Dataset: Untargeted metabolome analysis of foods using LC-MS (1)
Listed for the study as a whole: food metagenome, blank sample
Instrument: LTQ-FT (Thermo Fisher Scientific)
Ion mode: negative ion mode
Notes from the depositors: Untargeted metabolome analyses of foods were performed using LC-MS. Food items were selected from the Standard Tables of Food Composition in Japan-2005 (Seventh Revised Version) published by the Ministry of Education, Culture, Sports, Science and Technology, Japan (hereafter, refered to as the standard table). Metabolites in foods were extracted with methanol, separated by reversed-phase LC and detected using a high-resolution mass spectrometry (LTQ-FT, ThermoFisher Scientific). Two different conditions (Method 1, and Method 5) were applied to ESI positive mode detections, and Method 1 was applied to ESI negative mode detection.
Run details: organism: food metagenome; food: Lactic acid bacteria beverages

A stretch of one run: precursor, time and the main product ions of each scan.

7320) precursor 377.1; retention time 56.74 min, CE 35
Mz <- c(360.0, 359.2, 342.3, 341.3, 299.2, 298.2, 297.2, 207.1)
height <- c(7, 6, 8, 5, 6, 100, 74, 3)

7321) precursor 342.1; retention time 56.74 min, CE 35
Mz <- c(325.2, 324.2, 323.2, 306.2, 297.5, 295.8, 279.3, 180.1, 179.0, 113.0)
height <- c(71, 98, 40, 44, 45, 47, 42, 100, 65, 34)

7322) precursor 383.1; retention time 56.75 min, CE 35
Mz <- c(365.1, 364.4, 347.1, 341.2, 339.5, 337.1, 323.2, 321.3, 294.9, 293.0)
height <- c(24, 15, 13, 100, 4, 26, 41, 6, 4, 26)

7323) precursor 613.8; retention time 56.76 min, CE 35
Mz <- c(596.1, 595.2, 583.3, 578.0, 570.4, 569.1, 568.1, 552.6, 486.1, 482.7)
height <- c(100, 65, 51, 37, 82, 35, 73, 55, 36, 54)

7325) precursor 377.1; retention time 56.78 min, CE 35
Mz <- c(341.2, 298.2, 297.1)
height <- c(12, 4, 100)

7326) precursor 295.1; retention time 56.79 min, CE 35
Mz <- c(277.3, 259.0, 249.1, 235.1, 204.3, 175.0, 169.1, 161.0, 139.0, 115.0)
height <- c(100, 21, 45, 22, 21, 23, 25, 38, 31, 24)

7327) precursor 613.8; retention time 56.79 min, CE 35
Mz <- c(595.9, 595.2, 576.9, 570.4, 552.6, 538.2, 523.4, 517.4, 467.0, 294.0)
height <- c(100, 39, 21, 28, 28, 19, 37, 33, 54, 25)

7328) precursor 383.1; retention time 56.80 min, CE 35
Mz <- c(365.4, 364.3, 347.4, 341.1, 339.1, 337.1, 323.2, 293.1, 263.1, 203.0)
height <- c(22, 10, 5, 100, 6, 6, 37, 14, 8, 3)

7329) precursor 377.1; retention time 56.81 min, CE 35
Mz <- c(359.0, 341.2, 298.2, 297.2)
height <- c(3, 13, 6, 100)

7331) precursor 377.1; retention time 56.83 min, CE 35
Mz <- c(359.2, 358.5, 341.1, 298.2, 297.2)
height <- c(4, 4, 16, 9, 100)

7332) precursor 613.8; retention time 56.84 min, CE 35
Mz <- c(592.9, 577.4, 576.3, 570.5, 567.3, 565.9, 553.4, 552.5, 542.2, 523.2)
height <- c(74, 57, 45, 52, 47, 45, 100, 53, 45, 40)

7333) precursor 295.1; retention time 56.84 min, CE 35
Mz <- c(277.2, 251.2, 235.2, 161.0, 157.1, 142.9, 132.8, 127.0, 113.0, 101.0)
height <- c(100, 29, 65, 75, 32, 41, 36, 32, 35, 28)

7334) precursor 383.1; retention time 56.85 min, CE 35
Mz <- c(365.5, 363.1, 347.3, 341.3, 340.5, 339.2, 337.0, 323.2, 293.1, 263.2)
height <- c(15, 4, 4, 100, 9, 8, 7, 51, 23, 8)

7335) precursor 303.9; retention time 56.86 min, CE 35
Mz <- c(286.2, 285.2, 268.1, 267.4, 241.2, 214.0, 183.8)
height <- c(17, 100, 53, 25, 6, 5, 3)

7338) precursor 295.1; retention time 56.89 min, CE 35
Mz <- c(277.1, 251.1, 249.1, 216.9, 175.0, 161.0, 142.9, 113.0, 101.1, 96.9)
height <- c(100, 75, 38, 27, 46, 79, 71, 42, 57, 29)

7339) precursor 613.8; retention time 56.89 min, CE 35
Mz <- c(596.3, 595.3, 577.9, 570.3, 568.2, 567.1, 565.3, 553.6, 523.0, 443.5)
height <- c(32, 30, 100, 32, 29, 61, 33, 37, 17, 43)

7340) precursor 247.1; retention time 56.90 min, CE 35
Mz <- c(229.1)
height <- c(100)

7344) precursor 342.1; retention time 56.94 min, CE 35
Mz <- c(324.3, 323.5, 298.2, 268.1, 193.2, 180.0, 179.1, 165.2, 162.2, 113.9)
height <- c(99, 100, 36, 36, 29, 77, 100, 39, 29, 30)

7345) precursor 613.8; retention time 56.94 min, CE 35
Mz <- c(595.8, 570.3, 567.2, 565.5, 544.3, 541.6, 525.8, 517.9, 510.3, 445.4)
height <- c(100, 31, 43, 27, 40, 24, 24, 60, 48, 29)

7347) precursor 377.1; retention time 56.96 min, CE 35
Mz <- c(359.2, 341.1, 332.8, 331.2, 298.2, 297.2)
height <- c(5, 27, 5, 8, 6, 100)

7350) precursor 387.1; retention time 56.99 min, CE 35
Mz <- c(369.3, 351.2, 344.9, 341.2)
height <- c(13, 4, 5, 100)

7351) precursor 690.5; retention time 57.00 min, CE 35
Mz <- c(671.7, 663.7, 654.0, 644.2, 630.0, 609.5, 595.6, 588.4, 553.1, 291.4)
height <- c(33, 18, 37, 100, 29, 64, 49, 25, 17, 28)

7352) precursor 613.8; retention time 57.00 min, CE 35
Mz <- c(596.9, 596.3, 595.5, 577.9, 568.0, 567.1, 559.7, 546.1, 530.4, 517.2)
height <- c(73, 53, 97, 35, 89, 46, 76, 29, 100, 59)

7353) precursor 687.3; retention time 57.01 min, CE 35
Mz <- c(672.1, 670.3, 669.1, 655.0, 641.7, 641.0, 603.0, 591.0, 479.4, 311.2)
height <- c(4, 10, 41, 15, 24, 100, 6, 6, 26, 6)

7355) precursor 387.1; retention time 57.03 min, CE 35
Mz <- c(369.1, 351.1, 341.2)
height <- c(11, 4, 100)

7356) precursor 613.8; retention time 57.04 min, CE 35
Mz <- c(605.8, 595.9, 569.6, 567.2, 565.8, 552.2, 537.9, 513.6, 511.1, 433.6)
height <- c(31, 100, 39, 45, 43, 51, 78, 36, 67, 40)

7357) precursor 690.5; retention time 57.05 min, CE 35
Mz <- c(690.9, 673.8, 672.6, 651.6, 648.6, 643.7, 631.3, 625.7, 562.3, 496.4)
height <- c(25, 32, 100, 27, 95, 60, 56, 21, 33, 35)

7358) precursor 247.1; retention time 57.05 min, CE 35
Mz <- c(229.2)
height <- c(100)

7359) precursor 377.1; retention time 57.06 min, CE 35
Mz <- c(359.3, 341.2, 333.0, 331.1, 298.3, 297.2)
height <- c(10, 40, 4, 4, 9, 100)

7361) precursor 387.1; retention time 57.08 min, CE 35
Mz <- c(369.2, 344.9, 341.1)
height <- c(17, 3, 100)

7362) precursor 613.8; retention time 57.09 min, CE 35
Mz <- c(604.2, 595.5, 568.0, 567.2, 553.2, 549.8, 542.2, 517.3, 443.3, 315.0)
height <- c(100, 75, 33, 61, 46, 38, 48, 79, 44, 83)

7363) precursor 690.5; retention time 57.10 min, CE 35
Mz <- c(672.5, 660.6, 647.3, 644.9, 643.9, 601.6, 580.4, 575.9, 575.1, 481.6)
height <- c(17, 26, 22, 20, 100, 21, 17, 17, 20, 24)

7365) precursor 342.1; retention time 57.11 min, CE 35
Mz <- c(324.3, 323.3, 305.3, 299.5, 298.4, 297.7, 284.8, 180.1, 179.2, 144.0)
height <- c(50, 100, 25, 24, 30, 29, 32, 60, 30, 22)

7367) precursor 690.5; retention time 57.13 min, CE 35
Mz <- c(672.8, 672.0, 665.6, 643.9, 576.0, 569.1, 544.7, 537.0, 451.8, 370.3)
height <- c(36, 100, 54, 46, 94, 28, 27, 75, 27, 47)

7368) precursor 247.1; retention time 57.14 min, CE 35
Mz <- c(231.2, 229.1)
height <- c(3, 100)

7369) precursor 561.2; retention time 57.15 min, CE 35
Mz <- c(551.9, 543.4, 541.1, 534.5, 516.6, 515.2, 487.2, 475.1, 463.1, 291.2)
height <- c(17, 100, 18, 12, 13, 63, 15, 28, 26, 13)

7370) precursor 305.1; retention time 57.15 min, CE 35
Mz <- c(287.1, 286.2, 269.0, 268.3, 259.0, 245.2, 227.3, 215.1, 208.9, 186.9)
height <- c(100, 48, 16, 8, 17, 7, 6, 11, 38, 5)

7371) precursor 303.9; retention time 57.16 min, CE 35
Mz <- c(286.2, 285.2, 268.1, 267.4, 241.3)
height <- c(14, 100, 40, 28, 4)

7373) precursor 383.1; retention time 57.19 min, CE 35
Mz <- c(365.2, 364.2, 341.3, 339.2, 336.9, 323.2, 311.1, 295.3, 293.1, 263.3)
height <- c(8, 4, 100, 4, 16, 42, 7, 3, 21, 13)

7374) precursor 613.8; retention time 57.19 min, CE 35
Mz <- c(595.1, 578.1, 576.9, 568.2, 567.2, 556.8, 555.8, 526.2, 517.3, 417.1)
height <- c(22, 32, 16, 100, 54, 28, 29, 21, 44, 19)

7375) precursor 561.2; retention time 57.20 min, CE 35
Mz <- c(560.9, 544.0, 542.9, 525.7, 519.4, 514.7, 488.5, 471.5, 454.0, 428.9)
height <- c(66, 54, 67, 88, 54, 93, 64, 100, 53, 83)

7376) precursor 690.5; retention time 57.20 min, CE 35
Mz <- c(673.4, 672.2, 646.3, 644.5, 643.6, 624.9, 616.9, 593.8, 574.2, 228.8)
height <- c(27, 100, 16, 50, 22, 25, 15, 13, 17, 34)

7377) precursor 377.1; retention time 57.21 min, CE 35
Mz <- c(360.3, 359.2, 358.4, 341.2, 331.1, 298.1, 297.2, 215.1)
height <- c(5, 9, 5, 38, 7, 10, 100, 3)

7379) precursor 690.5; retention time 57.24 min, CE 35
Mz <- c(673.1, 672.0, 670.0, 631.0, 616.0, 600.2, 599.1, 592.1, 552.5, 359.2)
height <- c(56, 45, 35, 79, 41, 43, 20, 31, 100, 30)

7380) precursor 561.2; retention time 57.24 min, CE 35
Mz <- c(550.1, 543.0, 525.3, 517.0, 515.2, 484.3, 483.4, 460.1, 413.4, 333.4)
height <- c(98, 87, 67, 32, 100, 25, 22, 29, 45, 22)

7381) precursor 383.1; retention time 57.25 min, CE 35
Mz <- c(365.2, 347.9, 341.2, 339.2, 337.2, 323.2, 321.5, 293.2, 292.5, 263.1)
height <- c(20, 5, 100, 10, 11, 36, 9, 18, 4, 5)

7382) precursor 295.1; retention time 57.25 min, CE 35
Mz <- c(279.1, 277.2, 251.3, 249.0, 161.0, 156.9, 142.9, 131.1, 127.1, 113.0)
height <- c(21, 100, 46, 37, 41, 20, 32, 23, 23, 29)

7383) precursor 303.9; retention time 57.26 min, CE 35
Mz <- c(286.3, 285.2, 268.1, 267.3, 214.0)
height <- c(24, 100, 46, 28, 4)

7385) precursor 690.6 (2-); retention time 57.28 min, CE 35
Mz <- c(675.4, 672.5, 671.6, 655.5, 646.1, 644.3, 604.4, 598.4, 594.3, 570.0)
height <- c(65, 81, 46, 93, 63, 72, 100, 41, 98, 41)

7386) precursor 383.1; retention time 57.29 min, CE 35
Mz <- c(365.9, 365.0, 347.3, 341.2, 337.0, 323.2, 315.3, 311.1, 293.2, 263.1)
height <- c(7, 40, 11, 100, 21, 95, 7, 15, 17, 23)

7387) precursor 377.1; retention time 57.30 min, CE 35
Mz <- c(359.3, 358.7, 341.2, 331.1, 298.3, 297.3, 275.2, 215.0)
height <- c(10, 6, 46, 4, 9, 100, 5, 4)

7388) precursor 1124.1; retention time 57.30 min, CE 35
Mz <- c(1106.5, 1105.6, 1047.5)
height <- c(57, 100, 37)

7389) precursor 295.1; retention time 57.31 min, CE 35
Mz <- c(277.2, 267.0, 215.1, 205.2, 160.9, 143.0, 130.8, 127.0, 112.8, 102.8)
height <- c(100, 29, 41, 33, 89, 48, 38, 31, 78, 30)

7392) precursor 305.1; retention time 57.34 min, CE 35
Mz <- c(287.2, 286.2, 270.1, 269.1, 268.1, 261.1, 259.2, 245.1, 243.1, 209.0)
height <- c(100, 45, 6, 17, 8, 12, 9, 15, 13, 46)

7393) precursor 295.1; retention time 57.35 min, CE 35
Mz <- c(277.2, 251.1, 249.0, 235.0, 222.9, 202.9, 161.0, 142.9, 126.9, 113.0)
height <- c(100, 54, 66, 33, 20, 23, 72, 20, 28, 24)

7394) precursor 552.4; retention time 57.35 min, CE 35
Mz <- c(522.0, 516.1, 515.4, 513.8, 509.2, 483.3, 469.0, 443.3, 432.4, 372.5)
height <- c(71, 100, 51, 30, 36, 31, 31, 34, 35, 44)

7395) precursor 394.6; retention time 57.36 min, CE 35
Mz <- c(377.2, 376.2, 371.0, 359.2, 358.2, 357.1, 350.3, 348.2, 322.2, 299.0)
height <- c(9, 12, 13, 36, 100, 9, 10, 12, 9, 34)

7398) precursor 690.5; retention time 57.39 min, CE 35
Mz <- c(690.9, 673.0, 663.3, 647.4, 632.5, 631.6, 583.2, 582.1, 573.8, 408.1)
height <- c(49, 100, 68, 46, 34, 45, 66, 41, 54, 31)

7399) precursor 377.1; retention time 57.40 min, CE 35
Mz <- c(373.2, 359.6, 358.9, 358.1, 349.4, 341.1, 331.1, 298.2, 297.2, 215.1)
height <- c(4, 5, 9, 7, 4, 57, 15, 16, 100, 9)

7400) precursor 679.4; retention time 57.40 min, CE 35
Mz <- c(661.1, 635.4, 633.0, 617.1, 599.2, 579.0, 543.3, 479.5, 440.4)
height <- c(3, 100, 4, 7, 12, 12, 4, 7, 5)
